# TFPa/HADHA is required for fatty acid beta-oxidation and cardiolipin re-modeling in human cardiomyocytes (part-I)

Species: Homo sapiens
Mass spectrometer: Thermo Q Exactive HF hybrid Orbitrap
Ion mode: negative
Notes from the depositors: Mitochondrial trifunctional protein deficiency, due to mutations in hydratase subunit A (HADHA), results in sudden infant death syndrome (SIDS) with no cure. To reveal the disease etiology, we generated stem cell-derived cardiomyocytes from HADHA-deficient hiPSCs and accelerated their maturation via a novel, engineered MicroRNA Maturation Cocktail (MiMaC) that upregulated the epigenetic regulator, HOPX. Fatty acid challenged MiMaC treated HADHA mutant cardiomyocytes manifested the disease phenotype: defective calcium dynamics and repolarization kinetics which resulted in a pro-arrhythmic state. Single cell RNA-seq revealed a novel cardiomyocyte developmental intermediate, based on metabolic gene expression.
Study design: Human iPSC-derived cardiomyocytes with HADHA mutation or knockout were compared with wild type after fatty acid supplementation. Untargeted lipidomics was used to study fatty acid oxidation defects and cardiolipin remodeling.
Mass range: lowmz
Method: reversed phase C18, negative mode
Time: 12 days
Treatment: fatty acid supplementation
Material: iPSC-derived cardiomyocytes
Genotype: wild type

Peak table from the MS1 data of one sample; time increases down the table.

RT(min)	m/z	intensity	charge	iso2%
0.88	107.0238	2.0e5	-	-
0.89	116.9713	3.0e5	-	-
0.90	160.8411	1.8e5	-	-
0.91	118.9684	1.2e5	-	-
0.91	212.9284	1.1e5	-	-
0.92	212.0591	3.4e5	-	-
0.92	515.2655	1.3e5	-	-
0.93	143.9904	2.6e5	-	-
0.94	199.1699	4.0e5	1	-
0.95	253.2171	2.0e5	1	16
0.95	215.8922	1.0e5	-	-
0.96	127.0001	7.2e5	-	-
0.97	211.2267	1.1e5	-	-
0.97	208.3607	1.0e5	-	-
0.97	456.3348	1.4e5	-	-
0.97	304.9401	1.2e5	-	-
0.98	353.2125	3.5e5	-	-
0.99	212.0184	6.9e5	-	-
1.00	106.0398	5.4e5	1	-
1.00	480.3810	1.9e5	-	-
1.00	297.2437	1.6e5	-	-
1.00	194.9054	1.1e5	-	-
1.00	233.1544	1.1e5	-	-
1.00	483.3558	1.1e5	-	-
1.01	466.3651	1.6e5	-	-
1.02	120.0555	4.2e5	-	-
1.02	212.9260	1.3e5	-	-
1.02	204.9702	1.1e5	-	-
1.03	500.2789	1.9e5	-	-
1.05	212.0650	9.7e5	-	-
1.05	122.0348	2.2e5	-	-
1.07	279.2329	2.2e5	-	-
1.07	127.0001	6.5e5	-	-
1.07	106.0398	5.0e5	-	-
1.08	225.1856	1.3e5	-	-
1.10	250.1450	1.7e5	-	-
1.10	212.0524	1.5e5	-	-
1.10	212.1001	1.4e5	-	-
1.12	120.0555	4.9e5	-	-
1.12	222.9364	1.3e5	-	-
